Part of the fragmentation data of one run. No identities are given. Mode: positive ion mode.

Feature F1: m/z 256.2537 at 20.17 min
Masse 165.1115 Int. 2; Masse 200.1665 Int. 2; Masse 219.2419 Int. 7; Masse 220.2647 Int. 4; Masse 221.2614 Int. 47; Masse 238.2999 Int. 9; Masse 239.2671 Int. 100

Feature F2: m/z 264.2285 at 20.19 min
Masse 123.1242 Int. 7; Masse 135.1075 Int. 9; Masse 136.1452 Int. 5; Masse 163.1953 Int. 5; Masse 165.1658 Int. 4; Masse 172.1099 Int. 8; Masse 176.1992 Int. 7; Masse 177.0363 Int. 7; Masse 194.2023 Int. 22; Masse 204.2076 Int. 9; Masse 206.1385 Int. 6; Masse 207.2400 Int. 4; Masse 222.1353 Int. 7; Masse 229.0799 Int. 6; Masse 242.8289 Int. 8; Masse 244.9943 Int. 6; Masse 246.2712 Int. 100; Masse 247.2585 Int. 36

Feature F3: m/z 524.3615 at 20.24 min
Masse 184.0991 Int. 15; Masse 185.0459 Int. 8; Masse 186.0223 Int. 4; Masse 463.4229 Int. 37; Masse 464.3192 Int. 8; Masse 504.5185 Int. 4; Masse 506.4917 Int. 100

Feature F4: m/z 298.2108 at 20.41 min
Masse 88.0043 Int. 5; Masse 125.0590 Int. 6; Masse 141.0917 Int. 4; Masse 165.8413 Int. 5; Masse 166.9685 Int. 7; Masse 199.1955 Int. 4; Masse 219.1114 Int. 3; Masse 220.2057 Int. 15; Masse 238.1580 Int. 9; Masse 239.3000 Int. 35; Masse 240.2215 Int. 4; Masse 245.2591 Int. 18; Masse 253.2677 Int. 7; Masse 256.2217 Int. 10; Masse 263.2441 Int. 25; Masse 280.2316 Int. 100; Masse 281.2756 Int. 79; Masse 282.1237 Int. 29

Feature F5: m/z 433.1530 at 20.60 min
Masse 215.1248 Int. 7; Masse 223.0407 Int. 4; Masse 245.0203 Int. 8; Masse 271.2147 Int. 10; Masse 279.1064 Int. 23; Masse 321.0636 Int. 26; Masse 335.2032 Int. 69; Masse 377.1068 Int. 100; Masse 378.2504 Int. 2; Masse 416.4041 Int. 2

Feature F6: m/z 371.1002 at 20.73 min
Masse 91.0571 Int. 3; Masse 116.9677 Int. 41; Masse 120.1018 Int. 3; Masse 128.9529 Int. 3; Masse 149.0446 Int. 7; Masse 192.8961 Int. 3; Masse 195.0358 Int. 100; Masse 266.9988 Int. 40; Masse 268.9491 Int. 7; Masse 268.9779 Int. 3; Masse 281.0514 Int. 10; Masse 285.0093 Int. 65; Masse 286.2113 Int. 13; Masse 287.1635 Int. 12; Masse 299.0604 Int. 5; Masse 315.1588 Int. 30; Masse 355.0696 Int. 14; Masse 357.2370 Int. 2

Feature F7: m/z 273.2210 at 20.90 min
Masse 135.0796 Int. 8; Masse 147.1405 Int. 6; Masse 149.1151 Int. 8; Masse 159.0662 Int. 4; Masse 163.1998 Int. 5; Masse 171.1147 Int. 4; Masse 173.0876 Int. 13; Masse 177.1652 Int. 4; Masse 189.2074 Int. 11; Masse 199.1588 Int. 11; Masse 203.1388 Int. 4; Masse 213.1388 Int. 6; Masse 215.2104 Int. 7; Masse 217.1257 Int. 9; Masse 227.2206 Int. 4; Masse 229.1826 Int. 11; Masse 231.1889 Int. 11; Masse 255.1932 Int. 100

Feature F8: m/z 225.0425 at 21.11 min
Masse 105.0332 Int. 21; Masse 130.1510 Int. 6; Masse 166.9568 Int. 26; Masse 179.1066 Int. 7; Masse 182.1533 Int. 9; Masse 188.9902 Int. 5; Masse 190.1660 Int. 10; Masse 207.1868 Int. 8; Masse 209.0289 Int. 100; Masse 211.0080 Int. 14

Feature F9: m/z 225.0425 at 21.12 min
Masse 95.0350 Int. 2; Masse 111.0758 Int. 4; Masse 124.1210 Int. 5; Masse 129.0819 Int. 3; Masse 136.9774 Int. 5; Masse 151.1839 Int. 9; Masse 161.1183 Int. 3; Masse 165.1151 Int. 9; Masse 176.2199 Int. 2; Masse 179.2105 Int. 13; Masse 183.1269 Int. 6; Masse 183.9908 Int. 3; Masse 189.1972 Int. 4; Masse 197.2254 Int. 5; Masse 207.1938 Int. 63; Masse 208.2017 Int. 40; Masse 209.0123 Int. 100; Masse 211.0062 Int. 20

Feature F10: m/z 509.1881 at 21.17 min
Masse 149.0754 Int. 9; Masse 166.9715 Int. 10; Masse 184.0769 Int. 6; Masse 223.0777 Int. 8; Masse 298.0360 Int. 12; Masse 371.1801 Int. 7; Masse 372.1167 Int. 39; Masse 422.3792 Int. 13; Masse 424.2576 Int. 10; Masse 433.4818 Int. 7; Masse 446.1629 Int. 68; Masse 449.3550 Int. 11; Masse 462.4417 Int. 10; Masse 463.5280 Int. 27; Masse 464.2526 Int. 100; Masse 473.4874 Int. 7; Masse 491.4522 Int. 13; Masse 492.2027 Int. 9

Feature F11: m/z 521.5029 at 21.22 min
Masse 183.9570 Int. 4; Masse 242.1723 Int. 13; Masse 245.2201 Int. 5; Masse 263.2037 Int. 8; Masse 280.1982 Int. 100; Masse 503.2998 Int. 4; Masse 504.4193 Int. 11

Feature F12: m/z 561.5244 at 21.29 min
Masse 245.2796 Int. 4; Masse 246.2278 Int. 4; Masse 247.2998 Int. 3; Masse 263.2149 Int. 7; Masse 264.2378 Int. 10; Masse 265.2100 Int. 6; Masse 280.2562 Int. 54; Masse 281.2596 Int. 100; Masse 282.2668 Int. 49

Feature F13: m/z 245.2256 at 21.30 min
Masse 120.9895 Int. 25; Masse 121.9899 Int. 24; Masse 132.9624 Int. 30; Masse 133.9914 Int. 37; Masse 147.0548 Int. 32; Masse 148.0483 Int. 49; Masse 149.0619 Int. 32; Masse 150.0401 Int. 44; Masse 161.0475 Int. 45; Masse 162.0593 Int. 91; Masse 163.0475 Int. 27; Masse 164.0888 Int. 59; Masse 175.0545 Int. 44; Masse 176.0544 Int. 100; Masse 189.0919 Int. 23; Masse 190.0923 Int. 75; Masse 204.1547 Int. 32; Masse 218.0849 Int. 35

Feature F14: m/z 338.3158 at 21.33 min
Masse 134.8691 Int. 12; Masse 169.8963 Int. 17; Masse 186.0758 Int. 18; Masse 210.0150 Int. 13; Masse 212.0742 Int. 31; Masse 225.9819 Int. 32; Masse 240.0884 Int. 24; Masse 251.1206 Int. 15; Masse 254.1626 Int. 35; Masse 268.1199 Int. 12; Masse 278.1501 Int. 38; Masse 282.1689 Int. 16; Masse 296.1682 Int. 25; Masse 302.2117 Int. 28; Masse 303.3385 Int. 32; Masse 320.2836 Int. 100; Masse 321.3185 Int. 93; Masse 322.2936 Int. 15

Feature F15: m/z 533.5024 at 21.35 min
Masse 245.1593 Int. 9; Masse 254.1988 Int. 65; Masse 263.2415 Int. 9; Masse 280.2315 Int. 100; Masse 393.1613 Int. 5; Masse 433.3170 Int. 2; Masse 459.4500 Int. 2; Masse 473.3256 Int. 6; Masse 474.4292 Int. 5; Masse 475.3885 Int. 2; Masse 487.3640 Int. 3; Masse 488.4053 Int. 3; Masse 515.5383 Int. 7; Masse 516.5189 Int. 9; Masse 525.1796 Int. 2; Masse 528.3967 Int. 3

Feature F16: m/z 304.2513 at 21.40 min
Masse 149.0474 Int. 3; Masse 162.9992 Int. 5; Masse 177.0817 Int. 2; Masse 189.1071 Int. 7; Masse 191.1555 Int. 3; Masse 203.1169 Int. 7; Masse 220.1759 Int. 3; Masse 259.2359 Int. 3; Masse 269.1982 Int. 22; Masse 286.2557 Int. 12; Masse 287.2133 Int. 100

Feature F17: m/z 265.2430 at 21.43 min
Masse 95.0984 Int. 5; Masse 109.0661 Int. 6; Masse 110.0408 Int. 6; Masse 123.0306 Int. 7; Masse 124.0553 Int. 6; Masse 136.0518 Int. 4; Masse 149.0887 Int. 5; Masse 150.0948 Int. 7; Masse 151.0710 Int. 6; Masse 152.1096 Int. 5; Masse 163.1530 Int. 7; Masse 164.1065 Int. 6; Masse 165.0998 Int. 6; Masse 166.1085 Int. 6; Masse 167.2079 Int. 4; Masse 245.2238 Int. 11; Masse 246.2671 Int. 18; Masse 247.2214 Int. 100

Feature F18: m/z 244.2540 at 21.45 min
Masse 81.0552 Int. 9; Masse 109.1044 Int. 11; Masse 119.0688 Int. 9; Masse 121.0709 Int. 32; Masse 123.0171 Int. 14; Masse 133.0552 Int. 28; Masse 135.0176 Int. 26; Masse 137.1231 Int. 9; Masse 147.0665 Int. 49; Masse 149.0891 Int. 32; Masse 151.1438 Int. 9; Masse 161.0866 Int. 81; Masse 163.0736 Int. 39; Masse 175.1066 Int. 100; Masse 177.1296 Int. 11; Masse 189.1332 Int. 71; Masse 203.2411 Int. 25; Masse 217.2033 Int. 18

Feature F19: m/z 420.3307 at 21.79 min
Masse 171.0580 Int. 39; Masse 266.2447 Int. 32; Masse 403.2887 Int. 100

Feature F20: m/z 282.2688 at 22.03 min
Masse 245.1835 Int. 3; Masse 246.2167 Int. 4; Masse 247.2067 Int. 40; Masse 264.2514 Int. 11; Masse 265.2057 Int. 100

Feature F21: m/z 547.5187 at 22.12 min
Masse 245.2766 Int. 5; Masse 263.2410 Int. 11; Masse 268.2194 Int. 34; Masse 280.2586 Int. 100; Masse 530.4370 Int. 3

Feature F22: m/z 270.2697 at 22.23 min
Masse 214.2569 Int. 2; Masse 233.1697 Int. 6; Masse 234.2357 Int. 3; Masse 235.1884 Int. 48; Masse 252.2418 Int. 7; Masse 253.1939 Int. 100

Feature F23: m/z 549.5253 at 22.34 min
Masse 245.2395 Int. 2; Masse 246.1859 Int. 5; Masse 264.2650 Int. 15; Masse 265.2529 Int. 6; Masse 268.2237 Int. 19; Masse 269.2130 Int. 38; Masse 270.2651 Int. 16; Masse 280.1536 Int. 57; Masse 281.2151 Int. 100; Masse 282.2148 Int. 61; Masse 461.3601 Int. 3; Masse 464.3018 Int. 3; Masse 485.4051 Int. 3; Masse 486.2860 Int. 5; Masse 489.2278 Int. 5; Masse 490.4566 Int. 2; Masse 531.4309 Int. 19; Masse 532.4735 Int. 9

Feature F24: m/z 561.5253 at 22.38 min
Masse 246.2450 Int. 7; Masse 247.3053 Int. 4; Masse 263.2248 Int. 7; Masse 264.2837 Int. 10; Masse 265.3145 Int. 6; Masse 280.2414 Int. 63; Masse 281.2391 Int. 100; Masse 282.2518 Int. 63; Masse 294.3678 Int. 4; Masse 389.3322 Int. 3; Masse 390.3627 Int. 5; Masse 427.5103 Int. 5; Masse 461.2660 Int. 6; Masse 501.5036 Int. 5; Masse 517.5627 Int. 3; Masse 526.5579 Int. 4; Masse 543.4681 Int. 17; Masse 544.5620 Int. 22

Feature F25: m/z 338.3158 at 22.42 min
Masse 134.9905 Int. 23; Masse 223.1890 Int. 16; Masse 226.0890 Int. 17; Masse 237.2669 Int. 20; Masse 239.0675 Int. 19; Masse 240.1345 Int. 27; Masse 246.2582 Int. 33; Masse 254.2643 Int. 25; Masse 262.2269 Int. 21; Masse 265.1688 Int. 55; Masse 266.2668 Int. 15; Masse 268.3172 Int. 20; Masse 279.2144 Int. 15; Masse 282.9674 Int. 41; Masse 288.3519 Int. 27; Masse 293.2694 Int. 17; Masse 296.2589 Int. 77; Masse 303.3762 Int. 100

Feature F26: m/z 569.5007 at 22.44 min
Masse 269.2350 Int. 16; Masse 302.3292 Int. 31; Masse 431.0814 Int. 15; Masse 437.2479 Int. 14; Masse 465.2775 Int. 27; Masse 483.2812 Int. 52; Masse 484.1785 Int. 23; Masse 485.2161 Int. 15; Masse 509.3583 Int. 16; Masse 511.3426 Int. 18; Masse 525.4398 Int. 15; Masse 527.3519 Int. 9; Masse 537.4644 Int. 11; Masse 551.4647 Int. 74; Masse 552.5012 Int. 100; Masse 553.5599 Int. 34; Masse 561.0759 Int. 18; Masse 561.8848 Int. 12

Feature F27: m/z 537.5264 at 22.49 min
Masse 268.2216 Int. 44; Masse 269.2011 Int. 100; Masse 270.2176 Int. 54; Masse 281.1671 Int. 2; Masse 477.4951 Int. 3; Masse 519.5298 Int. 8; Masse 520.2263 Int. 11; Masse 521.2101 Int. 4

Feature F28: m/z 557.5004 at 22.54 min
Masse 200.1869 Int. 16; Masse 283.2223 Int. 21; Masse 290.2888 Int. 47; Masse 295.2898 Int. 14; Masse 415.1042 Int. 15; Masse 425.1067 Int. 20; Masse 430.3860 Int. 13; Masse 472.1153 Int. 26; Masse 498.1666 Int. 27; Masse 499.3383 Int. 38; Masse 505.4816 Int. 18; Masse 514.3148 Int. 15; Masse 515.3790 Int. 14; Masse 522.5223 Int. 32; Masse 523.5094 Int. 15; Masse 539.3860 Int. 78; Masse 540.5491 Int. 100; Masse 541.5280 Int. 24

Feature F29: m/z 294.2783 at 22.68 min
Masse 114.0103 Int. 12; Masse 128.0783 Int. 13; Masse 142.0813 Int. 17; Masse 156.0517 Int. 16; Masse 170.1089 Int. 27; Masse 184.1666 Int. 23; Masse 196.2020 Int. 20; Masse 198.1341 Int. 23; Masse 210.1915 Int. 13; Masse 212.2134 Int. 19; Masse 221.2562 Int. 13; Masse 224.2172 Int. 16; Masse 238.1485 Int. 12; Masse 245.2226 Int. 56; Masse 259.2163 Int. 16; Masse 263.2575 Int. 66; Masse 276.2310 Int. 71; Masse 277.2066 Int. 100

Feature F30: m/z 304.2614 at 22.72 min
Masse 149.0984 Int. 2; Masse 189.1602 Int. 4; Masse 191.1487 Int. 2; Masse 203.1429 Int. 7; Masse 245.2939 Int. 3; Masse 259.2505 Int. 3; Masse 269.2296 Int. 20; Masse 286.3095 Int. 11; Masse 287.2555 Int. 100

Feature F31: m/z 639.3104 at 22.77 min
Masse 337.0235 Int. 2; Masse 338.0267 Int. 3; Masse 393.0859 Int. 5; Masse 394.0894 Int. 7; Masse 395.0909 Int. 6; Masse 470.1217 Int. 2; Masse 471.1238 Int. 2; Masse 526.1830 Int. 14; Masse 527.1855 Int. 30; Masse 582.2453 Int. 21; Masse 583.2479 Int. 100; Masse 639.3109 Int. 16

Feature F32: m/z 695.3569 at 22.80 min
Masse 307.2675 Int. 8; Masse 459.3044 Int. 8; Masse 509.3660 Int. 12; Masse 523.5518 Int. 10; Masse 533.4672 Int. 6; Masse 581.4883 Int. 15; Masse 597.6713 Int. 19; Masse 606.4360 Int. 9; Masse 610.5187 Int. 52; Masse 632.5455 Int. 7; Masse 634.6181 Int. 7; Masse 636.2913 Int. 10; Masse 638.3297 Int. 9; Masse 662.6191 Int. 7; Masse 677.0797 Int. 9; Masse 677.8011 Int. 19; Masse 678.7074 Int. 8; Masse 686.8412 Int. 100

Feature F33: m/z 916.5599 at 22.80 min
Masse 337.0231 Int. 3; Masse 393.0858 Int. 8; Masse 469.1171 Int. 2; Masse 525.1791 Int. 25; Masse 581.2419 Int. 100; Masse 637.3044 Int. 27

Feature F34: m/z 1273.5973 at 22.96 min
Masse 469.1197 Int. 3; Masse 525.1833 Int. 14; Masse 581.2556 Int. 39; Masse 637.3095 Int. 100

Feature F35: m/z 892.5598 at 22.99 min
Masse 256.2633 Int. 13; Masse 393.0864 Int. 6; Masse 525.1797 Int. 22; Masse 581.2424 Int. 100; Masse 637.3053 Int. 32

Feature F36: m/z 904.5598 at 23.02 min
Masse 268.2636 Int. 3; Masse 337.0230 Int. 2; Masse 393.0861 Int. 7; Masse 469.1159 Int. 2; Masse 525.1797 Int. 24; Masse 581.2422 Int. 100; Masse 637.3050 Int. 30

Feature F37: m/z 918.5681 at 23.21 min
Masse 280.2472 Int. 7; Masse 281.2469 Int. 7; Masse 282.2201 Int. 3; Masse 582.3387 Int. 2; Masse 637.3922 Int. 31; Masse 638.4100 Int. 100; Masse 639.3726 Int. 97

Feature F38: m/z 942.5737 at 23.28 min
Masse 337.0230 Int. 3; Masse 393.0865 Int. 8; Masse 525.1792 Int. 24; Masse 581.2421 Int. 100; Masse 637.3048 Int. 29

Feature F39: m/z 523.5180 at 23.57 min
Masse 104.1065 Int. 10; Masse 184.0733 Int. 54; Masse 185.0758 Int. 8; Masse 224.9781 Int. 10; Masse 243.1016 Int. 25; Masse 244.9409 Int. 14; Masse 256.2606 Int. 16; Masse 266.9893 Int. 19; Masse 283.8872 Int. 7; Masse 351.0410 Int. 7; Masse 394.8745 Int. 30; Masse 395.3769 Int. 100; Masse 395.8769 Int. 62; Masse 396.3808 Int. 9; Masse 404.3821 Int. 36; Masse 404.8806 Int. 21; Masse 463.2281 Int. 28

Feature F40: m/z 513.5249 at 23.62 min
Masse 101.8941 Int. 2; Masse 242.8033 Int. 2; Masse 256.2630 Int. 51; Masse 257.2668 Int. 100; Masse 258.2695 Int. 52; Masse 400.8235 Int. 2

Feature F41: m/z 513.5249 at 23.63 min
Masse 256.2815 Int. 55; Masse 257.2535 Int. 100; Masse 258.2472 Int. 57

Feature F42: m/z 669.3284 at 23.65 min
Masse 147.1165 Int. 4; Masse 175.0149 Int. 4; Masse 181.0258 Int. 55; Masse 189.0311 Int. 10; Masse 227.0466 Int. 9; Masse 239.0470 Int. 3; Masse 241.0626 Int. 4; Masse 245.0934 Int. 13; Masse 257.0564 Int. 4; Masse 283.1086 Int. 17; Masse 297.1235 Int. 3; Masse 313.1193 Int. 47; Masse 353.1866 Int. 3; Masse 369.1819 Int. 100; Masse 501.1443 Int. 6; Masse 557.2048 Int. 34; Masse 613.2670 Int. 26; Masse 669.3294 Int. 4

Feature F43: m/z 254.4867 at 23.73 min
Masse 109.0617 Int. 2; Masse 123.1618 Int. 3; Masse 128.0789 Int. 2; Masse 135.0659 Int. 2; Masse 137.0957 Int. 3; Masse 139.1170 Int. 2; Masse 142.0739 Int. 3; Masse 149.1066 Int. 4; Masse 156.0952 Int. 3; Masse 163.1275 Int. 4; Masse 170.1349 Int. 4; Masse 184.1404 Int. 3; Masse 198.1579 Int. 2; Masse 219.2133 Int. 57; Masse 237.2316 Int. 100; Masse 238.1024 Int. 4

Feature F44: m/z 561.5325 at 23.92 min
Masse 256.2834 Int. 19; Masse 271.3155 Int. 9; Masse 278.3029 Int. 6; Masse 289.3115 Int. 19; Masse 294.2530 Int. 11; Masse 306.3243 Int. 100; Masse 434.1599 Int. 28; Masse 461.3881 Int. 10; Masse 501.4437 Int. 14; Masse 503.4088 Int. 26; Masse 506.4720 Int. 7; Masse 525.5453 Int. 7; Masse 526.5371 Int. 9; Masse 543.5426 Int. 32; Masse 544.5303 Int. 26; Masse 545.5255 Int. 5; Masse 553.4504 Int. 6; Masse 561.5352 Int. 78

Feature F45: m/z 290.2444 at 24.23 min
Masse 109.0046 Int. 8; Masse 123.1140 Int. 11; Masse 137.1578 Int. 9; Masse 149.0840 Int. 18; Masse 151.0391 Int. 8; Masse 161.2082 Int. 10; Masse 165.0907 Int. 8; Masse 175.1423 Int. 36; Masse 177.1412 Int. 13; Masse 189.0526 Int. 10; Masse 191.1058 Int. 8; Masse 193.1278 Int. 14; Masse 203.1207 Int. 10; Masse 207.0008 Int. 10; Masse 231.0918 Int. 7; Masse 233.1520 Int. 8; Masse 273.1674 Int. 100; Masse 274.1314 Int. 15

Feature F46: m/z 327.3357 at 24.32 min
Masse 91.1047 Int. 8; Masse 97.1026 Int. 9; Masse 98.9837 Int. 100; Masse 118.9301 Int. 9; Masse 120.0443 Int. 8; Masse 164.9206 Int. 14; Masse 174.9919 Int. 37; Masse 209.0944 Int. 18; Masse 260.7533 Int. 10; Masse 268.2699 Int. 25

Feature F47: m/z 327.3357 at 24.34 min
Masse 121.0817 Int. 6; Masse 132.9744 Int. 6; Masse 137.0636 Int. 7; Masse 174.9385 Int. 16; Masse 209.1180 Int. 7; Masse 215.0469 Int. 6; Masse 221.1292 Int. 12; Masse 249.2825 Int. 17; Masse 251.0125 Int. 100; Masse 255.3195 Int. 10; Masse 267.2446 Int. 29; Masse 268.2328 Int. 6; Masse 271.2358 Int. 8; Masse 281.2302 Int. 6; Masse 283.2743 Int. 8; Masse 299.3171 Int. 15; Masse 309.2891 Int. 65; Masse 310.3136 Int. 24

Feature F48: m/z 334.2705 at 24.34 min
Masse 96.0369 Int. 3; Masse 166.1240 Int. 4; Masse 172.7856 Int. 3; Masse 199.2473 Int. 4; Masse 220.2618 Int. 4; Masse 234.2861 Int. 3; Masse 249.2715 Int. 3; Masse 304.2606 Int. 100

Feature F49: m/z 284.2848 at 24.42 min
Masse 143.1463 Int. 2; Masse 157.0611 Int. 2; Masse 200.1389 Int. 3; Masse 228.1984 Int. 3; Masse 247.2041 Int. 6; Masse 248.2079 Int. 13; Masse 249.2068 Int. 52; Masse 266.2435 Int. 23; Masse 267.2161 Int. 100; Masse 267.8343 Int. 3

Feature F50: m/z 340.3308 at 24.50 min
Masse 83.1126 Int. 13; Masse 95.1149 Int. 17; Masse 97.0594 Int. 12; Masse 109.1385 Int. 12; Masse 172.0804 Int. 24; Masse 186.0210 Int. 19; Masse 209.0517 Int. 26; Masse 239.1385 Int. 13; Masse 245.1458 Int. 13; Masse 256.0377 Int. 19; Masse 267.3276 Int. 50; Masse 291.3529 Int. 15; Masse 298.2612 Int. 41; Masse 299.2707 Int. 12; Masse 308.3246 Int. 13; Masse 322.3050 Int. 100; Masse 323.3862 Int. 47; Masse 325.1609 Int. 11

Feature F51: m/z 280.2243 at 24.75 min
Masse 156.1177 Int. 2; Masse 165.0725 Int. 4; Masse 170.1092 Int. 3; Masse 179.2047 Int. 3; Masse 184.2075 Int. 4; Masse 198.0985 Int. 2; Masse 245.1800 Int. 42; Masse 263.2093 Int. 100

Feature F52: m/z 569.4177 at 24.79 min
Masse 215.2040 Int. 23; Masse 267.0477 Int. 6; Masse 283.3461 Int. 6; Masse 284.3178 Int. 7; Masse 286.3139 Int. 7; Masse 288.2734 Int. 100; Masse 311.3070 Int. 28; Masse 325.2439 Int. 5; Masse 428.3684 Int. 13; Masse 430.2735 Int. 5; Masse 508.3691 Int. 6; Masse 509.3628 Int. 23; Masse 511.1955 Int. 7; Masse 526.0775 Int. 8; Masse 527.2183 Int. 6; Masse 540.4492 Int. 5; Masse 551.4016 Int. 38; Masse 552.4047 Int. 14

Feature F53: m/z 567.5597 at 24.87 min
Masse 248.2773 Int. 3; Masse 267.2251 Int. 5; Masse 268.2727 Int. 4; Masse 282.2031 Int. 17; Masse 283.2399 Int. 77; Masse 284.2574 Int. 100; Masse 285.2272 Int. 76; Masse 286.2094 Int. 24; Masse 311.2104 Int. 2; Masse 409.2980 Int. 2; Masse 435.4618 Int. 3; Masse 493.4872 Int. 3; Masse 495.4995 Int. 13; Masse 506.3680 Int. 3; Masse 507.3833 Int. 7; Masse 509.4408 Int. 4; Masse 532.3268 Int. 2; Masse 549.4609 Int. 23

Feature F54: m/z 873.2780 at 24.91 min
Masse 417.2571 Int. 9; Masse 591.5973 Int. 24; Masse 592.4799 Int. 14; Masse 687.8275 Int. 16; Masse 688.6798 Int. 100; Masse 705.3780 Int. 10; Masse 732.7509 Int. 18; Masse 775.5823 Int. 11; Masse 784.4449 Int. 8; Masse 785.5034 Int. 9; Masse 799.3503 Int. 8; Masse 814.4155 Int. 12; Masse 836.7448 Int. 8; Masse 837.5331 Int. 10; Masse 846.5466 Int. 10; Masse 854.7198 Int. 14; Masse 855.6986 Int. 18; Masse 864.6104 Int. 9

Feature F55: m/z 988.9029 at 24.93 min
Masse 363.1254 Int. 39; Masse 476.8577 Int. 100; Masse 544.6140 Int. 34; Masse 563.3560 Int. 38; Masse 603.7010 Int. 44; Masse 627.6966 Int. 63; Masse 685.5602 Int. 31; Masse 707.6200 Int. 82; Masse 710.4509 Int. 45; Masse 714.6638 Int. 35; Masse 887.7356 Int. 33; Masse 910.7136 Int. 41; Masse 929.1498 Int. 59; Masse 946.9939 Int. 58; Masse 957.8656 Int. 41; Masse 967.0957 Int. 32; Masse 970.8401 Int. 40; Masse 978.3978 Int. 92

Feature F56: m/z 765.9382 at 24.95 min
Masse 184.1016 Int. 22; Masse 429.3301 Int. 20; Masse 484.3863 Int. 49; Masse 485.3156 Int. 49; Masse 548.5381 Int. 26; Masse 580.7214 Int. 27; Masse 625.5344 Int. 46; Masse 649.1187 Int. 23; Masse 667.5999 Int. 100; Masse 668.6107 Int. 49; Masse 681.2433 Int. 23; Masse 705.6611 Int. 38; Masse 706.5635 Int. 19; Masse 707.6592 Int. 60; Masse 738.5847 Int. 15; Masse 747.8090 Int. 93; Masse 748.6488 Int. 34; Masse 749.5461 Int. 63

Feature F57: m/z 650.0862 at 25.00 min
Masse 184.0730 Int. 100; Masse 210.8273 Int. 5; Masse 352.1273 Int. 5; Masse 473.2458 Int. 4; Masse 523.6090 Int. 5; Masse 525.8172 Int. 5; Masse 640.0234 Int. 5

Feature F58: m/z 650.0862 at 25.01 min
Masse 183.9806 Int. 100; Masse 367.2305 Int. 25; Masse 368.3008 Int. 42; Masse 369.2375 Int. 48; Masse 461.8051 Int. 23; Masse 491.3702 Int. 15; Masse 509.7755 Int. 67; Masse 535.3826 Int. 16; Masse 561.6777 Int. 19; Masse 562.5121 Int. 30; Masse 564.9725 Int. 19; Masse 576.5834 Int. 15; Masse 589.7766 Int. 47; Masse 590.5256 Int. 40; Masse 631.5286 Int. 36; Masse 632.4145 Int. 64; Masse 633.3597 Int. 31; Masse 642.0414 Int. 17

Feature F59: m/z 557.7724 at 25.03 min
Masse 293.3487 Int. 8; Masse 313.1955 Int. 26; Masse 369.3417 Int. 15; Masse 385.2995 Int. 8; Masse 411.4793 Int. 9; Masse 417.2845 Int. 34; Masse 418.3900 Int. 9; Masse 425.4535 Int. 12; Masse 495.5747 Int. 16; Masse 497.4360 Int. 32; Masse 499.4043 Int. 10; Masse 502.1503 Int. 15; Masse 514.5494 Int. 16; Masse 522.5475 Int. 9; Masse 526.4948 Int. 8; Masse 539.5490 Int. 43; Masse 540.5045 Int. 100; Masse 541.5603 Int. 22

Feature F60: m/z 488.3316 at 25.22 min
Masse 147.0250 Int. 13; Masse 263.2996 Int. 61; Masse 280.2911 Int. 11; Masse 348.2325 Int. 19; Masse 400.9874 Int. 16; Masse 403.3813 Int. 10; Masse 407.3012 Int. 10; Masse 414.3913 Int. 13; Masse 417.2716 Int. 8; Masse 428.3715 Int. 10; Masse 430.4549 Int. 10; Masse 432.4456 Int. 11; Masse 445.3862 Int. 21; Masse 446.4030 Int. 9; Masse 461.2852 Int. 8; Masse 470.4474 Int. 52; Masse 471.3293 Int. 100; Masse 472.3626 Int. 12

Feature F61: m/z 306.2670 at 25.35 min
Masse 271.2930 Int. 24; Masse 288.2999 Int. 16; Masse 289.2881 Int. 100

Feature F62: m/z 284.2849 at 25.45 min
Masse 171.1528 Int. 2; Masse 185.1876 Int. 3; Masse 199.1891 Int. 2; Masse 200.1999 Int. 2; Masse 247.2655 Int. 5; Masse 248.2748 Int. 13; Masse 249.2707 Int. 52; Masse 266.2756 Int. 23; Masse 267.2714 Int. 100

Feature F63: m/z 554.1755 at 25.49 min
Masse 267.2337 Int. 11; Masse 272.3064 Int. 71; Masse 273.2935 Int. 25; Masse 282.3134 Int. 56; Masse 283.2857 Int. 100; Masse 284.3057 Int. 84; Masse 285.2687 Int. 40; Masse 309.3395 Int. 4; Masse 335.3922 Int. 5; Masse 371.2757 Int. 19; Masse 418.3104 Int. 4; Masse 463.9005 Int. 3; Masse 496.4761 Int. 3; Masse 511.4091 Int. 6; Masse 519.4326 Int. 9; Masse 536.4255 Int. 53; Masse 537.5723 Int. 81; Masse 546.1302 Int. 16

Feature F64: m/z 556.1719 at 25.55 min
Masse 311.2002 Int. 10; Masse 313.1861 Int. 10; Masse 415.2002 Int. 16; Masse 424.4407 Int. 10; Masse 436.0059 Int. 8; Masse 471.1889 Int. 11; Masse 475.5036 Int. 9; Masse 496.3902 Int. 13; Masse 499.5757 Int. 8; Masse 513.3871 Int. 36; Masse 514.3602 Int. 10; Masse 520.3264 Int. 9; Masse 521.4830 Int. 13; Masse 537.6686 Int. 28; Masse 538.5060 Int. 100; Masse 539.6091 Int. 76; Masse 547.8885 Int. 25; Masse 548.5909 Int. 8

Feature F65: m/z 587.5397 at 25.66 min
Masse 323.1385 Int. 25; Masse 370.2280 Int. 24; Masse 432.4397 Int. 14; Masse 447.5219 Int. 14; Masse 451.7469 Int. 15; Masse 453.7476 Int. 20; Masse 457.3779 Int. 13; Masse 473.4292 Int. 14; Masse 499.4676 Int. 19; Masse 503.0775 Int. 21; Masse 528.5930 Int. 16; Masse 529.5283 Int. 19; Masse 530.4353 Int. 15; Masse 531.3417 Int. 100; Masse 532.3678 Int. 30; Masse 569.5494 Int. 54; Masse 570.5317 Int. 70; Masse 578.9067 Int. 19

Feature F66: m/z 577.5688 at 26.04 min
Masse 265.2493 Int. 10; Masse 282.2804 Int. 18; Masse 296.2021 Int. 100; Masse 308.2243 Int. 20; Masse 360.3038 Int. 8; Masse 492.3614 Int. 11; Masse 493.2299 Int. 6; Masse 517.4874 Int. 10; Masse 518.4626 Int. 7; Masse 519.6230 Int. 7; Masse 532.9132 Int. 10; Masse 541.1693 Int. 7; Masse 543.3392 Int. 7; Masse 559.5100 Int. 58; Masse 560.4805 Int. 37; Masse 561.5291 Int. 15; Masse 568.9031 Int. 21; Masse 569.5687 Int. 10

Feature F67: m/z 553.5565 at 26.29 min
Masse 270.1969 Int. 33; Masse 271.2206 Int. 36; Masse 272.2190 Int. 17; Masse 282.2251 Int. 49; Masse 283.2271 Int. 100; Masse 284.2359 Int. 56; Masse 468.2650 Int. 3; Masse 469.1875 Int. 4; Masse 493.4020 Int. 3; Masse 495.3723 Int. 3; Masse 535.3866 Int. 5; Masse 536.5078 Int. 6

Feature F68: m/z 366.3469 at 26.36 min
Masse 109.1127 Int. 8; Masse 198.1601 Int. 9; Masse 205.1732 Int. 9; Masse 212.2061 Int. 13; Masse 240.1058 Int. 19; Masse 279.1310 Int. 13; Masse 293.2834 Int. 10; Masse 295.2880 Int. 16; Masse 296.2412 Int. 13; Masse 306.2285 Int. 11; Masse 307.1935 Int. 14; Masse 309.2010 Int. 25; Masse 310.3123 Int. 23; Masse 323.3966 Int. 9; Masse 324.3096 Int. 39; Masse 331.2939 Int. 13; Masse 348.2907 Int. 100; Masse 349.2799 Int. 70

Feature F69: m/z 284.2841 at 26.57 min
Masse 143.0308 Int. 2; Masse 214.1474 Int. 3; Masse 228.2867 Int. 2; Masse 247.2404 Int. 7; Masse 248.2566 Int. 4; Masse 249.2275 Int. 53; Masse 266.2431 Int. 12; Masse 267.2281 Int. 100; Masse 284.2832 Int. 85

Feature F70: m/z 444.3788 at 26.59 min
Masse 120.9661 Int. 9; Masse 176.9922 Int. 100; Masse 184.0449 Int. 4; Masse 210.0782 Int. 6; Masse 275.7382 Int. 4; Masse 287.3068 Int. 5; Masse 311.2940 Int. 37; Masse 365.3007 Int. 10; Masse 384.9043 Int. 5; Masse 427.2593 Int. 7

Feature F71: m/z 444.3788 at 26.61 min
Masse 132.9878 Int. 6; Masse 176.9578 Int. 100; Masse 266.1229 Int. 7; Masse 304.2484 Int. 7; Masse 311.2780 Int. 55; Masse 312.3151 Int. 13; Masse 328.3279 Int. 8; Masse 341.0975 Int. 12; Masse 360.3225 Int. 19; Masse 365.2936 Int. 30; Masse 369.2832 Int. 8; Masse 381.4171 Int. 10; Masse 384.4631 Int. 8; Masse 385.3722 Int. 6; Masse 400.9309 Int. 8; Masse 426.3907 Int. 33; Masse 427.3853 Int. 73; Masse 429.1259 Int. 53

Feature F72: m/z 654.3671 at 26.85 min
Masse 370.1217 Int. 5; Masse 373.1874 Int. 4; Masse 510.4377 Int. 9; Masse 511.4181 Int. 13; Masse 513.4731 Int. 3; Masse 564.5726 Int. 3; Masse 566.4681 Int. 3; Masse 569.2497 Int. 12; Masse 570.2836 Int. 4; Masse 593.3635 Int. 17; Masse 594.1779 Int. 4; Masse 596.6006 Int. 7; Masse 598.4806 Int. 3; Masse 611.4003 Int. 3; Masse 612.7372 Int. 4; Masse 619.5344 Int. 4; Masse 636.5331 Int. 18; Masse 637.3517 Int. 100

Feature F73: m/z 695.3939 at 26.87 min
Masse 597.7530 Int. 2; Masse 610.3330 Int. 3; Masse 611.2628 Int. 3; Masse 634.4338 Int. 3; Masse 637.3685 Int. 100; Masse 638.3655 Int. 7; Masse 677.7435 Int. 7; Masse 687.0706 Int. 2

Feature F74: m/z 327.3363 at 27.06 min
Masse 111.0565 Int. 5; Masse 123.1386 Int. 4; Masse 133.0135 Int. 4; Masse 175.0012 Int. 13; Masse 197.0743 Int. 8; Masse 235.2681 Int. 4; Masse 237.1517 Int. 5; Masse 245.1433 Int. 4; Masse 251.0576 Int. 88; Masse 253.2088 Int. 5; Masse 255.1988 Int. 20; Masse 267.0893 Int. 14; Masse 271.2074 Int. 7; Masse 281.2729 Int. 9; Masse 291.2609 Int. 10; Masse 292.2141 Int. 8; Masse 309.2820 Int. 100; Masse 310.3131 Int. 46

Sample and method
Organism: Homo sapiens
Mass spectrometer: LTQ Orbitrap Velos
Time: 3 hours
Treatment: MERS-CoV expressing RFP infection
Material: Calu-3 2B4 cells
Method: lipidomics, positive mode
Study: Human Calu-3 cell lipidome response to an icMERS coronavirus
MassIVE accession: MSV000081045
